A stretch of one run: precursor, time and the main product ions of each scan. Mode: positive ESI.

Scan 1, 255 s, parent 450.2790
103.0760 (int. 98) 133.0842 (int. 46) 145.0841 (int. 44) 147.1050 (int. 42) 175.0606 (int. 42) 177.1254 (int. 42) 202.1123 (int. 62) 223.1543 (int. 49) 239.1142 (int. 53) 256.8818 (int. 55) 277.1049 (int. 57) 278.0707 (int. 53) 309.1602 (int. 43) 341.2149 (int. 42) 385.2380 (int. 43) 430.8389 (int. 63) 438.1290 (int. 48) 448.2652 (int. 100)

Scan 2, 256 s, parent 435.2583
101.0598 (int. 40) 117.0946 (int. 55) 133.0850 (int. 77) 147.1067 (int. 51) 149.0593 (int. 40) 164.0353 (int. 55) 208.0684 (int. 55) 219.1623 (int. 34) 221.1383 (int. 38) 262.1478 (int. 36) 285.1007 (int. 36) 291.1226 (int. 40) 375.2082 (int. 53) 389.8459 (int. 50) 415.0963 (int. 38) 417.1566 (int. 39) 433.2176 (int. 34) 433.2536 (int. 100)

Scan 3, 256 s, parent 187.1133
111.0389 (int. 35) 143.0808 (int. 97) 152.9506 (int. 61) 155.1106 (int. 89) 158.0569 (int. 100) 169.0481 (int. 75) 169.1225 (int. 75)

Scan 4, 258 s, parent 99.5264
79.0149 (int. 100) 88.0218 (int. 59) 89.9120 (int. 61) 92.1042 (int. 9) 97.0070 (int. 50) 97.0250 (int. 63)

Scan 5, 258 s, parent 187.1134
109.0966 (int. 48) 116.9588 (int. 16) 119.0863 (int. 69) 152.9553 (int. 45) 174.1152 (int. 66) 181.9861 (int. 100)

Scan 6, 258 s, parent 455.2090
89.0598 (int. 100) 101.0612 (int. 48) 103.0728 (int. 77) 133.0818 (int. 49) 169.1244 (int. 56) 221.1419 (int. 78) 265.0935 (int. 46) 267.1222 (int. 52) 276.8538 (int. 52) 285.1227 (int. 56) 320.8876 (int. 47) 356.1811 (int. 49) 367.1599 (int. 56) 393.3006 (int. 54) 410.4903 (int. 67) 417.2078 (int. 49) 417.9187 (int. 47) 453.2843 (int. 78)

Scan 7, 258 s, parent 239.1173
123.0104 (int. 21) 145.1434 (int. 21) 149.0927 (int. 60) 163.0760 (int. 71) 167.0948 (int. 100) 197.1388 (int. 29)

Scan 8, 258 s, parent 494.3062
89.0569 (int. 14) 103.0756 (int. 70) 117.0903 (int. 18) 133.0862 (int. 28) 147.0997 (int. 23) 147.1468 (int. 13) 161.1397 (int. 13) 173.1262 (int. 15) 177.1092 (int. 16) 215.1242 (int. 16) 217.1206 (int. 16) 235.1178 (int. 14) 309.1207 (int. 13) 331.1933 (int. 14) 381.1706 (int. 13) 394.2639 (int. 15) 437.1816 (int. 15) 492.2847 (int. 100)

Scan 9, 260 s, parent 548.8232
103.0739 (int. 100) 117.0913 (int. 34) 121.0938 (int. 14) 133.0849 (int. 69) 147.1004 (int. 86) 191.1275 (int. 23) 200.1378 (int. 13) 247.0803 (int. 14) 261.1089 (int. 17) 263.1506 (int. 16) 289.1586 (int. 18) 292.9115 (int. 15) 416.2415 (int. 15) 526.4976 (int. 15) 527.0188 (int. 14) 529.1821 (int. 15) 531.3511 (int. 15) 547.3206 (int. 20)

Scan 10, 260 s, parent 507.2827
133.0838 (int. 62) 147.0979 (int. 39) 162.1248 (int. 40) 171.1074 (int. 53) 177.1490 (int. 37) 229.9238 (int. 48) 259.1485 (int. 40) 281.1568 (int. 45) 283.1784 (int. 40) 332.0778 (int. 49) 389.2228 (int. 43) 398.1497 (int. 37) 463.2923 (int. 37) 469.3290 (int. 42) 501.9516 (int. 63) 504.2782 (int. 37) 504.8137 (int. 49) 505.3052 (int. 100)

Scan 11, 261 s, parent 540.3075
89.0621 (int. 20) 103.0765 (int. 100) 117.0891 (int. 32) 133.0865 (int. 38) 147.1016 (int. 46) 159.1141 (int. 13) 161.1156 (int. 17) 177.1135 (int. 26) 191.1262 (int. 20) 199.0962 (int. 13) 217.1469 (int. 13) 239.1452 (int. 13) 290.1661 (int. 13) 359.2310 (int. 15) 375.8517 (int. 13) 507.4983 (int. 13) 536.8207 (int. 13) 537.3092 (int. 17)

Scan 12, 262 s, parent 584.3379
89.0574 (int. 18) 103.0748 (int. 100) 133.0858 (int. 24) 147.1013 (int. 57) 168.1057 (int. 11) 177.1161 (int. 22) 193.1070 (int. 10) 235.1503 (int. 13) 239.1357 (int. 9) 289.1631 (int. 10) 423.2202 (int. 10) 434.2490 (int. 13) 477.2660 (int. 12) 495.6515 (int. 9) 509.2753 (int. 12) 539.2941 (int. 9) 580.8636 (int. 14) 581.3302 (int. 17)

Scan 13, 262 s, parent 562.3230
99.0815 (int. 26) 103.0745 (int. 100) 107.0663 (int. 24) 117.0908 (int. 55) 147.1024 (int. 73) 165.0924 (int. 28) 177.1141 (int. 42) 202.1124 (int. 24) 205.1398 (int. 28) 217.1265 (int. 24) 235.1602 (int. 35) 242.0931 (int. 25) 247.1297 (int. 26) 482.7576 (int. 24) 494.3165 (int. 27) 533.9451 (int. 24) 559.3267 (int. 44) 562.3215 (int. 33)

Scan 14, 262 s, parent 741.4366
133.0834 (int. 63) 166.1566 (int. 69) 177.1103 (int. 100) 188.1050 (int. 81) 247.9384 (int. 64) 307.1724 (int. 78) 336.2216 (int. 71) 385.1208 (int. 90) 411.1264 (int. 79) 426.1774 (int. 64) 471.1328 (int. 62) 505.2566 (int. 76) 592.8837 (int. 79) 625.3191 (int. 70) 642.5183 (int. 70) 709.9200 (int. 77) 737.5063 (int. 76) 739.4371 (int. 73)

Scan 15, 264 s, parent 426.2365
89.0593 (int. 34) 103.0768 (int. 25) 104.0785 (int. 21) 133.0832 (int. 30) 139.0790 (int. 25) 147.1034 (int. 66) 187.1125 (int. 40) 243.0890 (int. 21) 245.1639 (int. 21) 260.1729 (int. 22) 306.2036 (int. 69) 309.1852 (int. 26) 320.3942 (int. 24) 408.9364 (int. 27) 409.2430 (int. 21) 422.2501 (int. 22) 424.2453 (int. 50) 424.2959 (int. 100)

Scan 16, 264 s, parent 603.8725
89.0577 (int. 49) 103.0715 (int. 100) 117.0882 (int. 30) 131.1046 (int. 28) 133.0883 (int. 63) 147.1027 (int. 48) 161.1154 (int. 25) 177.1104 (int. 23) 184.1230 (int. 27) 191.1250 (int. 29) 205.1394 (int. 29) 221.1410 (int. 39) 224.1323 (int. 24) 385.2449 (int. 22) 444.8550 (int. 23) 455.2755 (int. 20) 532.1443 (int. 22) 602.3536 (int. 100)

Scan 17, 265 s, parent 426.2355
89.0607 (int. 22) 103.0753 (int. 100) 107.0843 (int. 21) 117.0899 (int. 39) 133.0835 (int. 43) 173.1216 (int. 21) 177.1064 (int. 18) 202.1166 (int. 20) 215.1288 (int. 21) 216.0636 (int. 20) 231.1175 (int. 16) 236.0741 (int. 20) 306.2122 (int. 17) 307.2048 (int. 26) 319.1737 (int. 18) 335.2107 (int. 20) 423.7416 (int. 26) 424.3043 (int. 48)

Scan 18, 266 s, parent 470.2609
85.0618 (int. 11) 89.0586 (int. 38) 103.0740 (int. 100) 117.0883 (int. 25) 133.0835 (int. 28) 147.1013 (int. 65) 151.0859 (int. 13) 177.1116 (int. 34) 191.1295 (int. 15) 221.1337 (int. 10) 223.1542 (int. 13) 224.1281 (int. 17) 246.1422 (int. 12) 275.1622 (int. 12) 467.2547 (int. 11) 467.7817 (int. 30) 468.2592 (int. 12) 468.3029 (int. 21)

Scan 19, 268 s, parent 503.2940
89.0571 (int. 27) 103.0728 (int. 100) 104.0763 (int. 10) 117.0885 (int. 32) 129.0907 (int. 14) 133.0844 (int. 39) 147.0992 (int. 64) 161.1147 (int. 26) 177.1133 (int. 16) 184.1181 (int. 9) 187.1083 (int. 9) 191.1288 (int. 23) 209.1237 (int. 10) 221.1363 (int. 18) 253.1645 (int. 12) 279.1767 (int. 10) 470.2700 (int. 10) 501.2643 (int. 13)

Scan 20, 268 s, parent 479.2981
103.0738 (int. 100) 103.1039 (int. 15) 117.0893 (int. 33) 129.0899 (int. 14) 133.0847 (int. 66) 133.1079 (int. 19) 147.1013 (int. 63) 175.0966 (int. 27) 177.1136 (int. 25) 191.1254 (int. 28) 209.1407 (int. 18) 221.1388 (int. 31) 239.1431 (int. 20) 253.1621 (int. 15) 455.2841 (int. 14) 462.2898 (int. 16) 477.2848 (int. 94) 477.7817 (int. 35)

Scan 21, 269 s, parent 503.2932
103.0736 (int. 100) 117.0878 (int. 30) 118.0937 (int. 18) 131.1029 (int. 13) 133.0857 (int. 39) 147.0988 (int. 49) 148.1043 (int. 27) 177.1174 (int. 15) 179.1291 (int. 16) 191.1284 (int. 31) 195.1261 (int. 14) 202.1151 (int. 14) 209.1311 (int. 13) 221.1488 (int. 13) 253.1603 (int. 23) 316.3069 (int. 13) 345.1874 (int. 23) 501.2751 (int. 16)

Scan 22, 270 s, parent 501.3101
89.0602 (int. 45) 93.0677 (int. 18) 103.0752 (int. 98) 104.0756 (int. 29) 113.0635 (int. 18) 115.0740 (int. 21) 117.0897 (int. 75) 133.0837 (int. 71) 147.1017 (int. 100) 177.1143 (int. 37) 182.1162 (int. 23) 191.1266 (int. 46) 195.0493 (int. 18) 217.1052 (int. 21) 221.1397 (int. 18) 308.1568 (int. 20) 499.3002 (int. 73) 499.8081 (int. 47)

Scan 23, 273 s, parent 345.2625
226.2152 (int. 100) 227.2200 (int. 11)

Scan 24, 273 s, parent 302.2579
84.0784 (int. 4) 86.0596 (int. 3) 100.0754 (int. 3) 107.0826 (int. 3) 150.1334 (int. 3) 175.9329 (int. 3) 183.1728 (int. 4) 184.1759 (int. 3) 200.2016 (int. 6) 226.2151 (int. 4) 234.2166 (int. 7) 236.2352 (int. 18) 237.2407 (int. 10) 264.2306 (int. 14) 266.2469 (int. 100) 267.2507 (int. 15) 280.9238 (int. 3) 284.2560 (int. 23)

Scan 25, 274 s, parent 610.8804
103.0748 (int. 100) 104.0783 (int. 20) 117.0902 (int. 27) 131.1041 (int. 11) 133.0829 (int. 50) 147.1002 (int. 48) 161.1164 (int. 25) 177.1116 (int. 19) 191.1104 (int. 12) 191.1266 (int. 12) 197.1240 (int. 10) 239.1490 (int. 31) 267.1785 (int. 14) 297.1927 (int. 13) 303.1931 (int. 15) 341.2197 (int. 14) 475.8357 (int. 11) 609.3644 (int. 49)

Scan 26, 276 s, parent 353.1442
111.0774 (int. 51) 123.0934 (int. 27) 124.1180 (int. 55) 193.7673 (int. 80) 228.2290 (int. 50) 291.3622 (int. 76) 296.1570 (int. 100) 307.0690 (int. 47) 308.9635 (int. 36) 314.3825 (int. 77) 322.9154 (int. 63) 330.9122 (int. 53) 333.8843 (int. 61) 337.3841 (int. 95) 345.0435 (int. 75) 350.3900 (int. 29) 351.2181 (int. 55) 351.2394 (int. 55)

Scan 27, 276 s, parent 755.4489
133.0847 (int. 100) 146.1201 (int. 67) 160.0892 (int. 72) 189.0538 (int. 70) 199.0953 (int. 87) 307.0921 (int. 70) 310.1951 (int. 68) 341.2095 (int. 92) 361.9756 (int. 63) 376.1175 (int. 70) 431.1100 (int. 74) 440.9937 (int. 70) 445.2700 (int. 70) 602.3347 (int. 82) 602.7978 (int. 67) 644.0080 (int. 70) 664.8328 (int. 80) 665.7272 (int. 90)

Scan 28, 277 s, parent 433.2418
103.0748 (int. 98) 105.0906 (int. 37) 117.0888 (int. 100) 133.0867 (int. 43) 155.0705 (int. 37) 165.1005 (int. 34) 177.1082 (int. 44) 180.1021 (int. 36) 186.1171 (int. 43) 187.1111 (int. 37) 208.0784 (int. 35) 227.1193 (int. 31) 245.1335 (int. 41) 285.1708 (int. 63) 319.1947 (int. 65) 430.2434 (int. 47) 430.7475 (int. 52) 431.2504 (int. 50)

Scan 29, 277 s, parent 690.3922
103.0723 (int. 63) 117.0893 (int. 93) 133.0852 (int. 100) 147.0981 (int. 38) 161.1219 (int. 37) 177.1109 (int. 76) 206.1304 (int. 40) 253.1685 (int. 48) 267.1971 (int. 52) 279.1748 (int. 39) 321.1205 (int. 50) 323.2104 (int. 48) 414.2661 (int. 43) 519.7942 (int. 45) 595.3634 (int. 41) 604.2446 (int. 45) 687.4005 (int. 92) 688.4436 (int. 48)

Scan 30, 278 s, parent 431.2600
101.0574 (int. 32) 103.0747 (int. 100) 117.0910 (int. 100) 131.1116 (int. 23) 133.0819 (int. 35) 147.0998 (int. 68) 158.0958 (int. 23) 161.1168 (int. 28) 177.1094 (int. 76) 179.1242 (int. 27) 191.1242 (int. 38) 199.0936 (int. 25) 223.1494 (int. 20) 264.9198 (int. 22) 323.8438 (int. 31) 364.2397 (int. 22) 395.2765 (int. 28) 429.2554 (int. 23)

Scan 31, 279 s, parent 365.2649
103.0740 (int. 61) 126.0503 (int. 47) 140.0469 (int. 46) 147.0491 (int. 59) 166.0757 (int. 53) 187.0259 (int. 50) 200.0723 (int. 45) 232.1200 (int. 58) 233.0708 (int. 76) 240.2336 (int. 53) 259.0822 (int. 48) 279.1257 (int. 88) 291.1037 (int. 58) 307.2723 (int. 100) 327.2623 (int. 49) 330.3605 (int. 61) 334.1852 (int. 51) 363.2433 (int. 62)

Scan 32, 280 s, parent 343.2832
240.2313 (int. 100) 241.2350 (int. 17)

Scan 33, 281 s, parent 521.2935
89.0588 (int. 19) 103.0746 (int. 100) 117.0899 (int. 44) 118.0929 (int. 9) 133.0858 (int. 33) 147.1020 (int. 64) 161.1189 (int. 19) 162.1204 (int. 9) 177.1089 (int. 32) 199.0904 (int. 19) 205.1408 (int. 14) 253.1567 (int. 10) 271.1484 (int. 13) 347.2118 (int. 10) 411.1259 (int. 12) 518.3062 (int. 52) 518.8310 (int. 39) 519.3240 (int. 45)

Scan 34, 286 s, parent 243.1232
134.0186 (int. 40) 155.9198 (int. 37) 172.8979 (int. 8) 176.9454 (int. 14) 187.9022 (int. 38) 224.0363 (int. 9) 225.1817 (int. 34) 234.1267 (int. 100) 234.2454 (int. 41) 240.0082 (int. 31)

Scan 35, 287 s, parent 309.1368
119.0477 (int. 34) 137.0584 (int. 100) 151.0445 (int. 33) 161.0589 (int. 55) 162.0658 (int. 99) 196.0564 (int. 41) 207.0754 (int. 42) 211.0756 (int. 56) 221.0879 (int. 57) 231.1287 (int. 34) 234.0671 (int. 50) 235.0723 (int. 76) 249.1304 (int. 99) 259.1174 (int. 37) 267.1027 (int. 70) 277.1219 (int. 37) 281.1566 (int. 46) 301.0508 (int. 36)

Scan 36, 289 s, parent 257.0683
157.1001 (int. 100) 165.0169 (int. 99) 167.1380 (int. 52) 216.9351 (int. 62) 239.1221 (int. 85) 241.0804 (int. 60) 248.9670 (int. 55)

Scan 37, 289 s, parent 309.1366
137.0536 (int. 99) 149.1324 (int. 62) 167.0690 (int. 83) 176.0814 (int. 89) 185.0968 (int. 60) 189.0887 (int. 42) 207.0696 (int. 50) 221.0621 (int. 51) 225.1838 (int. 41) 235.0676 (int. 64) 245.8693 (int. 100) 256.8854 (int. 68) 269.9235 (int. 71) 275.1993 (int. 45) 289.2174 (int. 57) 290.1450 (int. 71) 290.9211 (int. 49) 307.0791 (int. 53)

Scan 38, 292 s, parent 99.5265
90.5250 (int. 100)

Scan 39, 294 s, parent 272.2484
104.0700 (int. 5) 105.0720 (int. 2) 107.0756 (int. 2) 121.0998 (int. 2) 224.2358 (int. 9) 234.9515 (int. 3) 236.2341 (int. 3) 254.2471 (int. 100) 255.2511 (int. 21)

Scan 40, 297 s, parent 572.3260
89.0584 (int. 58) 103.0742 (int. 45) 117.0894 (int. 77) 133.0850 (int. 53) 147.1020 (int. 73) 161.1157 (int. 28) 177.1081 (int. 100) 209.0939 (int. 25) 254.8784 (int. 29) 305.1912 (int. 25) 373.2663 (int. 25) 375.1967 (int. 28) 441.2757 (int. 26) 555.3630 (int. 33) 569.3190 (int. 25) 569.3422 (int. 25) 569.8580 (int. 57) 570.3532 (int. 25)

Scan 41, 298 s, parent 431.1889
133.0641 (int. 100) 133.0857 (int. 52) 134.0695 (int. 27) 137.0567 (int. 26) 147.0628 (int. 30) 204.0851 (int. 25) 255.0961 (int. 24) 293.1476 (int. 31) 295.2163 (int. 26) 297.1521 (int. 31) 317.2100 (int. 27) 334.1697 (int. 42) 384.8657 (int. 25) 398.1247 (int. 24) 429.2161 (int. 29) 429.2857 (int. 66) 429.3224 (int. 24) 429.6866 (int. 38)

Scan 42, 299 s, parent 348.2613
135.1142 (int. 35) 160.0813 (int. 19) 174.1227 (int. 42) 176.0637 (int. 38) 199.2197 (int. 43) 208.0975 (int. 28) 221.1139 (int. 24) 227.2027 (int. 100) 235.0825 (int. 24) 260.0012 (int. 25) 262.8685 (int. 31) 271.9071 (int. 36) 289.1175 (int. 21) 312.8836 (int. 35) 321.3806 (int. 22) 328.9177 (int. 32) 330.2102 (int. 20) 346.2726 (int. 26)

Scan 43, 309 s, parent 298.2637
95.0873 (int. 12) 160.1055 (int. 2) 167.1048 (int. 11) 176.0617 (int. 9) 178.9328 (int. 2) 197.1513 (int. 7) 231.1403 (int. 7) 232.9364 (int. 8) 234.2197 (int. 10) 249.1224 (int. 14) 268.1169 (int. 4) 270.9819 (int. 14) 273.0362 (int. 5) 277.9111 (int. 16) 280.2620 (int. 100) 281.1427 (int. 11) 281.2592 (int. 17)

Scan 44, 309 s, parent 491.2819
102.0669 (int. 20) 103.0768 (int. 52) 117.0894 (int. 51) 131.1026 (int. 31) 133.0851 (int. 100) 147.0994 (int. 26) 165.1057 (int. 20) 205.1402 (int. 28) 221.1398 (int. 26) 243.3084 (int. 20) 283.2536 (int. 20) 409.4984 (int. 20) 425.2167 (int. 22) 434.8387 (int. 20) 473.7713 (int. 22) 488.2953 (int. 33) 488.9426 (int. 20) 489.2945 (int. 35)

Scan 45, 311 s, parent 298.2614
93.0579 (int. 16) 101.0739 (int. 23) 107.0857 (int. 17) 121.0990 (int. 18) 135.0792 (int. 18) 136.0874 (int. 13) 220.1030 (int. 30) 225.0184 (int. 17) 243.2125 (int. 14) 245.0732 (int. 12) 250.2520 (int. 21) 253.2466 (int. 21) 254.2919 (int. 12) 263.9133 (int. 20) 270.9178 (int. 13) 279.2327 (int. 16) 280.2638 (int. 100) 281.2647 (int. 17)

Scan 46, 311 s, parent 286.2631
81.0711 (int. 3) 95.0817 (int. 3) 96.0797 (int. 2) 107.0800 (int. 2) 165.1655 (int. 3) 197.1931 (int. 3) 203.1772 (int. 2) 238.2505 (int. 6) 239.2593 (int. 3) 250.2443 (int. 2) 250.2666 (int. 3) 251.2386 (int. 4) 266.9896 (int. 2) 268.2624 (int. 100) 269.2663 (int. 15)

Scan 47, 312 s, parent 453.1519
89.0601 (int. 68) 103.0760 (int. 100) 117.0498 (int. 28) 117.0919 (int. 33) 125.1015 (int. 21) 133.0835 (int. 65) 147.1133 (int. 22) 180.1078 (int. 30) 191.1204 (int. 26) 235.0897 (int. 23) 238.1290 (int. 26) 239.1325 (int. 21) 262.1326 (int. 27) 405.2399 (int. 22) 432.8887 (int. 21) 437.2021 (int. 32) 447.2098 (int. 23) 451.2594 (int. 31)

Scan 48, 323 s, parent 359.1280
136.9193 (int. 22) 138.9209 (int. 8) 151.0833 (int. 8) 154.9283 (int. 16) 172.9389 (int. 5) 190.9531 (int. 40) 195.8788 (int. 6) 208.9644 (int. 8) 210.9635 (int. 11) 227.0458 (int. 4) 261.1837 (int. 7) 305.1133 (int. 17) 323.1194 (int. 24) 327.7171 (int. 5) 341.1295 (int. 100) 342.1309 (int. 8) 343.1276 (int. 20) 343.1676 (int. 6)

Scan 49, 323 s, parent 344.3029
163.0811 (int. 12) 176.9666 (int. 16) 237.1617 (int. 13) 240.2294 (int. 12) 246.9220 (int. 17) 261.0380 (int. 12) 265.2480 (int. 12) 278.2818 (int. 49) 283.2734 (int. 12) 285.0235 (int. 13) 307.9752 (int. 16) 308.2935 (int. 100) 309.1564 (int. 12) 309.2988 (int. 21) 324.1302 (int. 18) 326.3073 (int. 28) 342.1381 (int. 26) 344.3064 (int. 45)

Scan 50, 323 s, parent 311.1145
142.9401 (int. 15) 149.8488 (int. 2) 178.0797 (int. 8) 189.8575 (int. 10) 190.0686 (int. 6) 192.7981 (int. 8) 205.7669 (int. 2) 242.1797 (int. 8) 249.2159 (int. 4) 268.2639 (int. 100) 295.9217 (int. 7) 309.1316 (int. 8) 309.2428 (int. 6)

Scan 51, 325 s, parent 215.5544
105.0323 (int. 100) 160.9904 (int. 31) 178.9994 (int. 19) 185.0005 (int. 3) 186.0415 (int. 13) 195.0233 (int. 7) 195.0426 (int. 14) 197.0065 (int. 22) 197.0455 (int. 14) 200.9821 (int. 12)

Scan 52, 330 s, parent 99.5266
80.9913 (int. 34) 88.0228 (int. 100) 97.0281 (int. 83)

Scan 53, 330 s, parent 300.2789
107.0849 (int. 3) 121.0983 (int. 3) 151.0657 (int. 3) 211.2189 (int. 3) 212.2017 (int. 2) 252.2649 (int. 11) 264.2675 (int. 6) 282.2773 (int. 100) 283.2801 (int. 18) 284.2904 (int. 3)

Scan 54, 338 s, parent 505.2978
89.0577 (int. 85) 103.0746 (int. 99) 117.0904 (int. 100) 129.0934 (int. 28) 133.0874 (int. 22) 147.1030 (int. 69) 161.1209 (int. 26) 175.1289 (int. 22) 177.1111 (int. 41) 179.1304 (int. 33) 213.1098 (int. 46) 317.2053 (int. 28) 320.8972 (int. 22) 439.3148 (int. 21) 477.5142 (int. 24) 481.2940 (int. 24) 502.2677 (int. 30) 503.3391 (int. 45)

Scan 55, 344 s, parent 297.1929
107.0799 (int. 100) 135.0683 (int. 75) 194.9284 (int. 16) 212.9772 (int. 49) 227.0593 (int. 67) 227.1022 (int. 90) 270.9228 (int. 84) 273.0863 (int. 79) 273.1088 (int. 33) 282.0813 (int. 98) 295.2343 (int. 60)

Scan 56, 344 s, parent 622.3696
103.0728 (int. 33) 117.0903 (int. 73) 131.1063 (int. 54) 133.0838 (int. 63) 147.1027 (int. 55) 161.1170 (int. 77) 175.1346 (int. 83) 177.1105 (int. 32) 192.1326 (int. 21) 325.1460 (int. 20) 386.7378 (int. 25) 392.3374 (int. 23) 452.8255 (int. 24) 540.0080 (int. 21) 603.6167 (int. 24) 619.3567 (int. 32) 619.8903 (int. 100) 620.3934 (int. 42)

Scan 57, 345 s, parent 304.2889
91.0537 (int. 40) 183.1361 (int. 10) 201.9089 (int. 11) 212.2379 (int. 100) 213.2445 (int. 24) 219.1149 (int. 14) 270.1642 (int. 13) 301.0881 (int. 8) 302.2399 (int. 10)

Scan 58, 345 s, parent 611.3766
103.0735 (int. 100) 117.0916 (int. 73) 131.1065 (int. 60) 133.0869 (int. 33) 147.1035 (int. 30) 161.1147 (int. 44) 177.1125 (int. 22) 191.1270 (int. 38) 221.1419 (int. 24) 249.1709 (int. 34) 316.9961 (int. 22) 330.9312 (int. 21) 413.2419 (int. 29) 413.2770 (int. 22) 479.2731 (int. 26) 487.3140 (int. 22) 493.2927 (int. 22) 609.3449 (int. 42)

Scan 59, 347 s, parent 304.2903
123.0002 (int. 100) 187.1116 (int. 80) 197.0458 (int. 61) 212.2301 (int. 63) 249.1005 (int. 59) 285.1351 (int. 79)

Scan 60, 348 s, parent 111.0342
79.0157 (int. 44) 86.9992 (int. 13) 87.0130 (int. 36) 88.0230 (int. 100) 96.0056 (int. 30) 97.0273 (int. 32)

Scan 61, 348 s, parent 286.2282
104.0681 (int. 100) 109.1023 (int. 29) 147.1187 (int. 25) 167.1412 (int. 31) 194.1994 (int. 27) 245.1265 (int. 33) 249.1816 (int. 18) 254.0701 (int. 18) 266.2059 (int. 13) 266.9497 (int. 21) 268.1176 (int. 18) 268.2204 (int. 22) 269.1728 (int. 18)

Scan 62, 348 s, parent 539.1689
99.0824 (int. 67) 113.0329 (int. 80) 169.1091 (int. 80) 204.1836 (int. 81) 216.0723 (int. 86) 231.1070 (int. 90) 299.0644 (int. 79) 312.1458 (int. 77) 371.2479 (int. 69) 375.2223 (int. 76) 396.1983 (int. 74) 414.7544 (int. 90) 423.3527 (int. 83) 480.4693 (int. 75) 515.3212 (int. 86) 519.2607 (int. 68) 537.3355 (int. 100) 537.4405 (int. 79)

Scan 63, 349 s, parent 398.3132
163.1058 (int. 2) 177.1119 (int. 2) 227.0581 (int. 3) 233.1717 (int. 2) 263.1041 (int. 2) 275.1492 (int. 2) 277.1052 (int. 2) 295.9772 (int. 2) 296.2941 (int. 100) 297.2042 (int. 3) 297.2953 (int. 20) 303.1602 (int. 4) 335.1460 (int. 3)

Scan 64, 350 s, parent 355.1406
91.0560 (int. 66) 142.9319 (int. 51) 150.0604 (int. 69) 151.0743 (int. 75) 151.1493 (int. 100) 160.0711 (int. 37) 160.8238 (int. 15) 184.0927 (int. 55) 196.1769 (int. 64) 233.2256 (int. 51) 260.1765 (int. 58) 285.2122 (int. 54) 292.1910 (int. 12) 295.1706 (int. 46) 314.2028 (int. 47) 331.1957 (int. 50) 338.2735 (int. 25) 346.1086 (int. 92)

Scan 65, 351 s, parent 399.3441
296.2935 (int. 100) 297.2970 (int. 16) 298.3028 (int. 3)

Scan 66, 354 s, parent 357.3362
161.1311 (int. 3) 161.9964 (int. 3) 253.2545 (int. 4) 254.2429 (int. 3) 257.1240 (int. 4) 280.9292 (int. 4) 292.9275 (int. 4) 296.2942 (int. 100) 297.2474 (int. 4) 297.2965 (int. 14) 303.1642 (int. 3) 313.2291 (int. 4) 314.6693 (int. 4) 323.2357 (int. 2) 338.9160 (int. 3) 339.1873 (int. 4) 341.3873 (int. 6) 355.2100 (int. 3)

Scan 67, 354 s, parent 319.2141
135.0808 (int. 33) 207.0736 (int. 33) 239.0982 (int. 31) 261.9857 (int. 31) 272.9008 (int. 67) 275.1936 (int. 38) 294.9086 (int. 36) 299.2018 (int. 25) 300.2070 (int. 41) 300.8817 (int. 28) 301.2143 (int. 100) 302.9340 (int. 37) 303.2401 (int. 29) 304.9289 (int. 72) 308.9106 (int. 30) 314.0423 (int. 31) 317.1658 (int. 33) 317.2180 (int. 53)

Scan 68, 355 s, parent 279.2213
81.0682 (int. 41) 95.0839 (int. 100) 109.1005 (int. 35) 121.1047 (int. 12) 123.1160 (int. 51) 137.1311 (int. 56) 151.1511 (int. 31) 163.1528 (int. 15) 173.1335 (int. 20) 175.1471 (int. 12) 179.1432 (int. 24) 181.1196 (int. 22) 187.1785 (int. 12) 195.1376 (int. 20) 209.1555 (int. 17) 223.1679 (int. 31) 243.2037 (int. 12) 260.9128 (int. 11)

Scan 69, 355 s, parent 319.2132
88.0722 (int. 31) 106.0859 (int. 100) 189.1581 (int. 40) 198.0733 (int. 43) 241.9350 (int. 38) 248.9407 (int. 25) 255.8776 (int. 23) 258.0929 (int. 31) 273.1927 (int. 24) 283.2483 (int. 33) 285.0284 (int. 58) 297.0324 (int. 32) 299.9043 (int. 26) 301.2222 (int. 29)

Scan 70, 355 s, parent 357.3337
97.1051 (int. 7) 162.1250 (int. 4) 163.0694 (int. 6) 167.1430 (int. 6) 227.0913 (int. 6) 257.0723 (int. 5) 263.9213 (int. 7) 268.1560 (int. 6) 296.2954 (int. 100) 297.2936 (int. 51) 301.1764 (int. 2) 309.9055 (int. 4) 322.1763 (int. 10) 323.1914 (int. 5) 327.2397 (int. 7) 329.1609 (int. 3) 330.1182 (int. 5) 355.2483 (int. 3)

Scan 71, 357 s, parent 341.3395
163.0741 (int. 13) 296.2953 (int. 100) 297.2979 (int. 17) 298.3006 (int. 3) 300.1508 (int. 3) 339.2658 (int. 7)

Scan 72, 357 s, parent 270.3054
99.0786 (int. 67) 111.1173 (int. 59) 147.1143 (int. 51) 161.9916 (int. 80) 185.1530 (int. 41) 217.2140 (int. 44) 246.0382 (int. 33) 246.9623 (int. 37) 251.0658 (int. 42) 251.1012 (int. 42) 252.9142 (int. 78) 253.2172 (int. 100) 253.2747 (int. 55)

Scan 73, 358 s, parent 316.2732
88.0734 (int. 53) 106.0838 (int. 100) 118.1266 (int. 4) 125.1332 (int. 25) 202.1317 (int. 18) 235.1689 (int. 12) 248.1047 (int. 23) 255.2224 (int. 16) 255.2529 (int. 5) 267.0835 (int. 25) 281.2488 (int. 29) 298.2782 (int. 15)

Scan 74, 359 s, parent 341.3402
248.1281 (int. 3) 279.0564 (int. 2) 296.2946 (int. 100) 297.2987 (int. 25) 315.1624 (int. 2)

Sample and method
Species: Homo sapiens
Acquired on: maXis
Preparation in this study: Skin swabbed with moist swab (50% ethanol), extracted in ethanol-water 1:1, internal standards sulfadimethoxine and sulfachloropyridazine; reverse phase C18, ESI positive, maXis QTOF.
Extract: ethanol-water 1:1
Method: C18 reverse phase, ESI positive, maXis
Material: facial skin swab
Clinical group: healthy
Dataset: Shiseido skin samples
Tags: skin, beauty products
